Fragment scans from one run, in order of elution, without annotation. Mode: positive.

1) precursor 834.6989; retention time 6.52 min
127.149:53 163.119:49 195.122:47 399.189:49 467.225:49 503.302:49 744.891:60 817.589:100 818.591:53 832.594:57

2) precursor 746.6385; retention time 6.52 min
133.086:17 177.114:27 221.141:19 403.271:17 483.372:25 484.371:16 493.118:16 729.538:100 730.536:56 744.546:36

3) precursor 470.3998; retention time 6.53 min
177.112:10 287.186:10 370.739:10 373.211:13 461.838:100 462.338:27 462.842:15 464.318:25 468.296:15 468.802:11

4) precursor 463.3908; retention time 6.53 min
133.085:29 362.222:36 370.736:40 373.212:48 454.829:100 455.330:68 455.825:24 457.305:33 457.811:36 461.835:86

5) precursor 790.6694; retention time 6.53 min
125.132:51 221.142:44 269.140:39 315.281:44 453.747:42 491.318:41 773.567:85 774.565:100 775.377:42 788.568:51

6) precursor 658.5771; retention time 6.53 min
133.085:29 221.141:15 239.147:14 265.162:20 272.267:15 315.286:18 639.463:22 641.485:100 642.492:18 656.493:35

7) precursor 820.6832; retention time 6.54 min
133.085:32 257.247:26 265.166:29 271.265:28 337.101:28 635.385:26 803.568:100 804.579:36 817.590:92 818.605:32

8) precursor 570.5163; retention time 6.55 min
133.085:33 177.113:43 315.289:18 371.225:46 538.343:18 538.834:18 553.428:100 554.432:35 555.440:31 568.450:22

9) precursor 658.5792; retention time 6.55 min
133.086:21 177.114:20 265.165:20 315.290:13 353.222:13 459.283:14 641.483:100 642.484:45 643.476:15 656.495:14

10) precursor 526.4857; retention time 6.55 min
133.087:15 134.090:12 177.112:19 221.140:14 265.159:14 315.294:11 327.201:42 507.386:12 509.405:100 510.407:30

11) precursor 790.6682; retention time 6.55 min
113.059:31 133.084:83 177.113:50 221.140:31 271.261:25 315.287:41 773.565:100 774.562:91 775.568:44 788.557:33

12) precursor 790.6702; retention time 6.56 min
133.086:17 177.112:14 219.120:14 221.140:25 315.287:17 591.365:14 773.564:100 774.561:27 775.579:19 776.590:13

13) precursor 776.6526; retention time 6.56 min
177.111:50 221.139:58 265.164:31 301.277:26 591.365:31 759.552:100 760.554:27 761.560:29 773.557:50 774.570:55

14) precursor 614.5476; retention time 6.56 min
133.086:33 177.113:30 221.142:18 316.291:15 337.104:13 415.251:22 416.252:14 593.846:16 597.456:100 598.460:58

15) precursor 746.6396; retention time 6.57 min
133.087:40 221.134:13 315.283:18 316.291:16 327.203:18 353.216:18 547.327:20 729.534:100 730.541:58 731.548:37

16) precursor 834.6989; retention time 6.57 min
129.068:43 192.112:30 221.140:36 441.259:22 496.266:27 573.735:23 751.509:23 817.591:100 818.587:36 832.538:23

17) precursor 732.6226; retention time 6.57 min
133.085:46 177.111:24 221.135:24 257.246:36 265.166:25 353.214:27 547.334:23 715.519:100 716.523:48 729.537:57

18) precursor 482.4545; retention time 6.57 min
133.088:35 141.175:16 177.111:35 243.147:11 283.175:56 450.284:14 463.362:13 465.378:100 466.383:47 480.387:12

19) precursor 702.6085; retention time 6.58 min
133.086:25 177.113:13 221.140:16 271.262:14 309.191:12 365.135:22 397.241:11 503.309:19 685.508:100 686.511:41

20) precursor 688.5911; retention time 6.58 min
133.087:40 177.111:31 221.141:27 265.167:15 301.274:18 503.308:14 671.493:100 672.498:53 685.507:37 686.523:20

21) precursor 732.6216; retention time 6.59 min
133.086:21 177.111:23 178.113:18 265.167:28 309.194:23 547.331:30 715.515:100 716.522:29 729.531:63 730.537:20

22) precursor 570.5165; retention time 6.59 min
127.150:9 133.086:13 177.112:20 221.140:16 265.163:10 309.190:8 371.228:40 538.349:12 553.430:100 554.432:30

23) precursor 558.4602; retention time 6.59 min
102.066:13 133.086:33 177.113:16 271.255:12 333.188:13 371.227:12 549.889:100 550.400:24 550.891:25 552.364:40

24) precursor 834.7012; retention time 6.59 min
133.085:54 177.112:55 267.183:27 627.285:42 789.905:34 817.590:100 818.588:72 819.577:31 819.639:29 829.389:30

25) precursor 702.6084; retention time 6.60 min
105.035:17 133.086:19 163.077:16 177.116:35 265.164:16 315.289:20 365.135:37 503.307:33 685.509:100 686.511:28

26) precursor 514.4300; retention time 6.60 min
133.084:22 414.761:10 417.233:24 505.863:100 506.367:48 506.867:11 507.367:10 508.341:41 508.843:25 509.348:9

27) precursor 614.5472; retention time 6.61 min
133.087:17 177.111:17 221.138:12 271.263:11 315.290:9 415.253:29 416.256:8 597.456:100 598.463:42 599.460:11

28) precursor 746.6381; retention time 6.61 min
133.085:29 177.113:24 221.136:23 265.167:23 271.263:19 315.292:20 547.340:26 548.325:16 729.534:100 730.535:52

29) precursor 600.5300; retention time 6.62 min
133.038:34 177.049:23 257.154:15 265.072:12 301.166:23 353.088:10 415.105:28 583.234:100 584.240:29 597.237:13

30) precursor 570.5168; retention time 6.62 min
133.039:12 177.047:10 221.060:9 271.164:8 315.174:8 371.095:37 372.099:9 553.234:100 554.235:37 555.242:7

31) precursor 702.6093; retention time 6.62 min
133.040:14 177.049:10 221.058:13 265.068:11 365.005:20 605.213:24 606.215:11 685.263:100 686.271:41 687.271:10

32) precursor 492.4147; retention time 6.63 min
133.037:13 177.047:7 393.110:12 395.087:11 483.678:100 484.180:37 484.681:14 486.157:39 486.658:15 487.153:12

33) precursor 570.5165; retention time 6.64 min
133.039:18 177.051:13 221.060:10 265.070:9 371.097:42 372.099:10 465.213:7 553.236:100 554.237:40 555.241:8

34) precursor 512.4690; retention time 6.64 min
133.038:24 177.049:19 221.059:13 257.158:12 301.165:13 327.084:29 406.106:8 495.214:100 496.216:24 497.217:6

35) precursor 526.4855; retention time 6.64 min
133.039:9 177.049:11 221.059:8 239.065:5 271.167:5 327.087:36 328.087:8 509.224:100 510.228:35 511.232:10

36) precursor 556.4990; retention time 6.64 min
133.040:47 177.050:31 213.142:22 221.061:36 265.071:22 301.164:20 371.095:38 539.227:100 540.227:38 549.697:18

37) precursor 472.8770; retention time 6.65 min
133.039:41 177.050:27 373.082:31 384.098:22 461.673:72 462.175:72 464.150:100 464.652:41 470.184:47 470.685:32

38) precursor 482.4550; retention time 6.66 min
133.086:19 177.112:12 183.211:5 271.261:5 283.176:46 284.179:8 315.284:8 465.379:100 466.382:20 467.382:7

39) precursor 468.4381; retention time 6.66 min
133.086:29 177.112:32 213.221:14 221.138:8 257.248:14 283.176:43 301.272:11 362.225:16 451.364:100 452.366:29

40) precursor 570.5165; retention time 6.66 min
133.086:22 177.113:14 221.138:11 271.263:7 315.286:9 371.226:36 372.232:12 553.431:100 554.435:35 555.436:7

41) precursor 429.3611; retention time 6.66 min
124.080:35 133.086:100 155.099:53 177.110:85 188.102:65 210.116:34 221.134:39 254.145:35 329.188:39 420.291:29

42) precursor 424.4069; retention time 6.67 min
133.086:40 177.112:16 199.124:9 221.137:11 239.149:41 257.249:10 301.271:11 407.337:100 408.338:34 409.341:11

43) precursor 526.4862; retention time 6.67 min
133.086:17 177.111:16 183.210:8 221.137:10 265.167:6 315.289:7 327.201:50 328.205:8 509.406:100 510.409:27

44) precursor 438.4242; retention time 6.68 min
133.087:22 177.113:19 221.137:7 239.149:77 240.154:8 271.264:7 315.291:8 421.352:100 422.354:30 423.359:8

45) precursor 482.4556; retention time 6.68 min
133.085:19 177.112:15 221.139:12 239.150:6 283.175:61 284.177:10 315.287:9 465.379:100 466.383:27 467.381:8

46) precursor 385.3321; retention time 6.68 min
102.073:48 133.084:100 161.064:43 177.110:42 207.051:72 234.074:48 274.166:48 321.118:67 337.829:48 365.321:50

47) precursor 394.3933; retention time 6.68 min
127.148:9 133.086:23 134.094:6 177.112:13 179.139:7 195.123:75 196.127:9 271.260:10 377.325:100 378.330:30

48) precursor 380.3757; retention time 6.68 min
133.086:36 169.198:12 177.113:13 195.123:61 196.124:10 257.245:10 301.285:11 363.309:100 364.311:22 365.307:12

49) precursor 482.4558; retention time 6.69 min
133.086:16 177.113:18 221.138:7 265.164:4 283.175:53 284.178:8 315.292:7 465.378:100 466.381:25 467.383:4

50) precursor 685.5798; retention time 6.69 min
133.086:100 177.112:58 183.211:29 221.137:36 271.263:23 315.290:43 316.292:19 353.215:19 503.303:51 504.310:29

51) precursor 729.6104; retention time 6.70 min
131.068:41 133.086:90 161.117:43 177.113:100 221.136:64 265.163:53 271.266:37 309.189:38 315.286:31 547.333:63

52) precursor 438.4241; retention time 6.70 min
127.148:5 133.086:21 177.111:10 183.213:5 196.120:4 239.149:78 240.150:11 271.260:6 421.353:100 422.356:22

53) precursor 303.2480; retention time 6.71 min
99.009:8 107.072:4 117.019:4 118.021:4 127.072:4 138.963:4 145.086:100 146.089:13 201.148:26 219.162:5

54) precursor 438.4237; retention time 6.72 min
133.087:23 177.111:11 183.210:6 195.120:6 221.137:6 227.237:4 239.149:100 240.151:11 421.352:86 422.354:27

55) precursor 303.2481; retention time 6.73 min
89.021:10 145.086:100 146.090:5 160.137:5 173.080:8 183.209:5 201.149:17 209.122:9 219.160:7 229.154:5

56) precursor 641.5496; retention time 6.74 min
133.085:38 177.113:23 183.209:12 221.139:31 315.290:23 325.199:100 326.203:16 337.105:68 338.107:23 459.280:45

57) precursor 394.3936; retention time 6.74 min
133.085:21 177.111:14 179.122:6 195.122:100 196.126:18 271.258:6 315.289:6 377.325:71 378.330:23 379.328:11

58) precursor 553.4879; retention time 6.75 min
133.085:57 177.112:53 183.212:13 221.139:17 265.167:17 271.265:22 309.194:13 315.290:21 371.228:100 372.232:20

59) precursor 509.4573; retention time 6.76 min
133.086:59 177.111:46 183.212:14 221.141:13 271.264:12 283.177:22 315.294:18 327.201:100 328.201:15 329.203:12

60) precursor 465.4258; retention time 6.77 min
133.086:61 177.112:51 178.116:9 183.211:10 195.122:8 221.137:12 239.150:10 283.175:100 284.176:23 315.286:13

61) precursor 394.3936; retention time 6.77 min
127.148:4 133.085:13 134.090:7 151.097:3 177.113:18 195.123:100 196.125:14 377.325:51 378.329:7 379.333:3

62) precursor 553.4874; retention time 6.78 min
133.085:91 134.091:21 177.112:43 183.212:29 221.140:45 271.266:22 309.191:24 327.206:23 371.231:100 372.230:23

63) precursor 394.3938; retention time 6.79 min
133.085:14 151.097:3 177.110:8 183.210:2 195.123:100 196.126:9 197.128:2 377.326:59 378.329:20 379.332:2

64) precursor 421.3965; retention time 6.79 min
127.148:4 133.086:33 177.111:14 183.210:6 195.122:12 221.133:3 227.235:3 239.149:100 240.152:9 419.279:3

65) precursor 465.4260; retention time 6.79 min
113.132:8 133.086:56 151.094:7 177.112:39 183.210:8 195.124:15 239.149:14 271.265:10 283.175:100 284.179:19

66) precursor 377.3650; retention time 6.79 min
99.116:4 127.146:5 128.150:4 133.086:37 134.091:5 151.096:4 177.111:17 195.123:100 339.948:4 371.226:4

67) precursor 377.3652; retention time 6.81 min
107.071:13 117.093:4 133.086:33 141.164:5 151.096:7 177.113:17 178.117:7 195.123:100 196.124:11 279.064:4

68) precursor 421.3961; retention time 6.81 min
113.134:5 133.086:58 151.098:8 177.112:19 183.209:8 195.125:5 239.149:100 240.152:29 315.287:10 378.339:5

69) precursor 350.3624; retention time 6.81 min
107.070:4 127.147:7 133.087:14 151.096:100 152.102:9 183.209:4 198.026:3 230.153:3 333.300:29 334.302:8

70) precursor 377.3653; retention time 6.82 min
127.146:4 133.085:23 141.169:6 151.098:6 177.112:8 178.116:6 183.211:9 195.123:100 196.125:10 334.400:4

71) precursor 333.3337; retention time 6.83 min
105.035:13 133.085:10 134.087:6 149.060:100 150.059:13 151.095:27 152.100:11 226.074:7 242.898:7 331.206:9

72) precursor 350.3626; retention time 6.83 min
105.035:3 113.134:5 133.087:18 151.097:100 152.100:8 183.211:5 227.244:4 271.264:5 333.299:26 334.303:5

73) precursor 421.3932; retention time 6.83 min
121.010:6 133.085:60 151.096:16 177.113:27 183.209:10 195.126:16 227.232:9 239.149:100 271.260:11 377.330:8

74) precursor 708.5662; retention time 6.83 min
173.154:6 294.182:6 365.137:100 366.141:16 367.143:7 377.181:5 704.530:7 705.398:6 705.544:6 706.548:6

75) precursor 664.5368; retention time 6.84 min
146.105:29 249.879:32 355.274:30 365.130:96 374.817:38 402.230:29 458.810:30 644.517:47 661.518:100 662.505:41

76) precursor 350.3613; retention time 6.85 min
113.064:5 113.133:8 114.085:5 133.087:10 151.096:100 152.100:8 183.211:17 249.046:5 333.298:22 334.304:11

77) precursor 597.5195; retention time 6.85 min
133.086:100 134.090:23 177.113:58 183.211:38 221.138:24 265.170:34 271.265:22 315.286:28 371.228:21 415.258:100

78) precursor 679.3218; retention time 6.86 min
253.012:4 326.201:4 337.104:56 338.108:11 339.111:5 364.900:4 364.957:4 365.138:100 366.139:30 677.485:4

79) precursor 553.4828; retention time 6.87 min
133.087:100 177.112:54 183.210:35 221.140:42 222.142:21 283.181:26 309.189:25 315.288:46 327.202:27 371.231:96

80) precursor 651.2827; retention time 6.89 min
173.151:5 197.020:4 233.083:4 273.095:4 337.106:100 338.105:24 339.109:8 365.136:12 613.145:4 636.476:4

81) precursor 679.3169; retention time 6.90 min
164.081:3 280.261:3 337.105:38 338.108:14 339.123:3 365.136:100 366.138:20 367.142:7 372.795:3 677.483:15

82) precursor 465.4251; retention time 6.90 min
113.132:21 127.144:19 133.086:60 177.113:53 183.207:21 195.123:23 239.149:30 283.176:100 284.179:27 378.324:12

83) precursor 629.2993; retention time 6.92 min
113.060:28 158.961:27 166.091:27 299.254:30 337.107:100 338.110:49 343.178:27 365.138:27 389.069:32 445.354:26

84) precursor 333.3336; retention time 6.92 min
105.034:18 105.053:4 107.071:4 113.129:4 133.089:5 149.061:100 150.064:14 151.097:20 223.150:4 251.159:4

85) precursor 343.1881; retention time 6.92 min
105.033:36 106.039:11 149.056:7 163.076:100 164.077:13 255.161:6 279.226:6 323.074:6 341.188:6 341.225:7

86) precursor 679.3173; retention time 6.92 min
215.023:3 292.867:3 337.104:50 338.111:9 359.036:3 365.135:100 366.138:21 367.143:6 368.142:3 677.483:7

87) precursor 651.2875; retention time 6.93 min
233.010:4 337.105:100 338.107:35 364.185:4 365.137:24 366.145:7 367.143:4 446.765:5 456.012:4 645.466:5

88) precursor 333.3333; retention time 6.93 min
105.034:23 107.072:8 127.150:5 149.060:100 150.063:17 151.067:6 151.096:31 152.100:9 210.923:4 315.231:4

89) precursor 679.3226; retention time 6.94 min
117.052:4 302.015:4 337.103:61 338.109:20 339.116:6 365.136:100 366.137:30 367.140:5 485.203:4 677.478:14

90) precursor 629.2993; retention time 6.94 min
177.115:56 183.061:54 256.232:88 311.249:85 336.697:56 337.102:100 338.111:63 431.236:68 462.253:59 595.384:63

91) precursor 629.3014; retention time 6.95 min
105.032:49 222.124:57 301.149:51 312.260:57 337.105:100 338.113:76 365.152:63 466.511:59 611.427:69 611.535:53

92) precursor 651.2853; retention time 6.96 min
105.030:4 137.132:5 212.129:4 283.264:4 307.151:5 337.106:100 338.107:32 339.109:6 365.135:23 649.467:5

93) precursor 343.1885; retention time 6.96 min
105.033:57 135.118:7 141.906:7 161.039:8 163.010:6 163.075:100 164.079:20 233.241:8 294.172:7 341.260:10

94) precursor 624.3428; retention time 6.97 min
105.033:19 163.075:100 164.080:12 221.116:18 322.884:6 337.105:11 369.134:15 427.175:7 453.328:5 620.436:6

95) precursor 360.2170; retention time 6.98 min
104.943:3 105.033:32 106.038:5 161.956:3 163.076:100 164.079:11 165.079:3 165.098:3 340.223:3 358.268:4

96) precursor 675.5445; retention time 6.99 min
133.086:5 163.077:4 276.162:3 337.105:53 338.106:9 343.159:3 365.136:100 366.139:11 460.233:3 673.458:4

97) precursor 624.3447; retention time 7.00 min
104.067:11 105.034:25 163.074:100 164.079:18 183.115:10 221.114:20 299.261:10 369.130:17 370.133:10 443.146:10

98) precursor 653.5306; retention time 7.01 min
133.085:6 177.115:2 334.189:2 337.104:100 338.106:25 339.109:5 340.116:3 365.135:8 644.945:2 645.449:3

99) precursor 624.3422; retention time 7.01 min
105.034:47 163.076:100 164.079:11 199.127:11 221.115:23 222.124:10 337.104:8 369.131:12 370.140:9 427.174:14

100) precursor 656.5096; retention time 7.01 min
133.085:23 338.114:16 339.111:19 340.114:16 365.134:17 644.935:22 653.466:100 653.961:62 654.467:39 654.964:22

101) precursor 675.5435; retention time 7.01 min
133.084:3 163.070:2 177.114:3 337.105:47 338.107:3 343.154:2 365.137:100 366.137:19 667.472:2 673.523:2

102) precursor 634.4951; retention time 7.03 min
89.062:12 133.086:40 221.140:14 337.108:20 444.093:12 622.942:17 631.451:62 631.950:100 632.458:86 632.961:32

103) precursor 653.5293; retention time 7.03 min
133.087:2 210.113:3 336.169:2 337.106:100 338.109:20 339.110:7 365.135:9 366.144:3 623.974:2 641.890:2

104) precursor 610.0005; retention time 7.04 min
105.035:32 133.086:56 177.109:35 267.157:41 365.137:35 395.370:46 505.299:37 600.927:100 601.433:44 603.405:50

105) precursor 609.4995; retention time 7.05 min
124.082:46 133.086:43 134.094:41 177.115:46 365.139:46 395.362:100 600.922:95 601.420:59 602.441:37 604.403:40

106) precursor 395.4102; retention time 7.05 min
123.119:12 133.087:35 145.103:21 151.149:13 157.103:14 173.132:16 187.145:13 195.121:100 377.327:58 378.328:23

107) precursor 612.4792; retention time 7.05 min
133.085:9 333.189:11 337.104:11 377.214:13 395.370:13 494.302:13 600.920:11 609.437:100 609.938:54 610.443:41

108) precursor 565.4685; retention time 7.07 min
102.065:24 124.080:38 133.084:98 177.113:26 254.139:24 458.786:22 556.893:69 557.398:100 557.898:30 559.374:50

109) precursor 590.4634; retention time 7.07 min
144.072:15 251.125:15 337.099:20 578.913:32 579.412:18 579.904:17 587.424:100 587.924:99 588.428:77 588.924:33

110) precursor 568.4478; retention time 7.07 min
133.087:30 377.211:17 556.897:41 557.400:29 557.897:27 559.377:32 565.408:90 565.913:100 566.415:59 566.914:29

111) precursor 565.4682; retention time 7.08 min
133.086:26 177.110:27 251.122:17 333.194:17 337.107:17 458.791:17 556.897:100 557.400:39 557.902:25 559.372:46

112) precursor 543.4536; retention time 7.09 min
133.085:39 177.115:26 337.104:32 436.779:34 534.884:93 535.388:100 535.885:46 536.390:28 537.364:47 537.861:22

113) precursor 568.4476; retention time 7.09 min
133.088:36 377.213:21 556.897:26 557.894:23 559.374:40 559.877:19 560.374:21 565.413:100 565.912:96 566.417:55

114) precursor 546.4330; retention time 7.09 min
133.087:18 337.102:22 534.888:51 535.387:49 535.882:26 537.363:34 537.857:34 543.397:89 543.901:100 544.399:43

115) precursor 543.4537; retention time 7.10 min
133.085:22 177.113:17 337.101:38 436.776:15 439.254:13 534.885:100 535.386:81 535.886:21 537.364:41 537.860:17

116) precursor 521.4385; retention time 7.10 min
117.093:12 133.089:13 415.277:11 417.239:12 512.872:100 513.371:39 513.870:19 514.374:15 515.351:20 515.860:27

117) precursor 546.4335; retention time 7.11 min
133.086:23 337.106:25 534.886:34 535.387:28 535.886:16 537.358:39 537.867:20 543.392:57 543.899:100 544.402:22

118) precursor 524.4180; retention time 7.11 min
133.086:27 512.873:47 513.373:39 513.876:38 515.346:49 515.849:42 516.353:21 521.384:100 521.886:79 522.388:43

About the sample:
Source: Homo sapiens
Acquired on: maXis
Preparation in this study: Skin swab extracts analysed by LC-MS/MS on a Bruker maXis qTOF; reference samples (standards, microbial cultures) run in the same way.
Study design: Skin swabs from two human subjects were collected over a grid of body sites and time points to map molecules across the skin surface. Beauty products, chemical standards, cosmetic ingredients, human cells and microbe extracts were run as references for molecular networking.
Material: skin swab
Dataset: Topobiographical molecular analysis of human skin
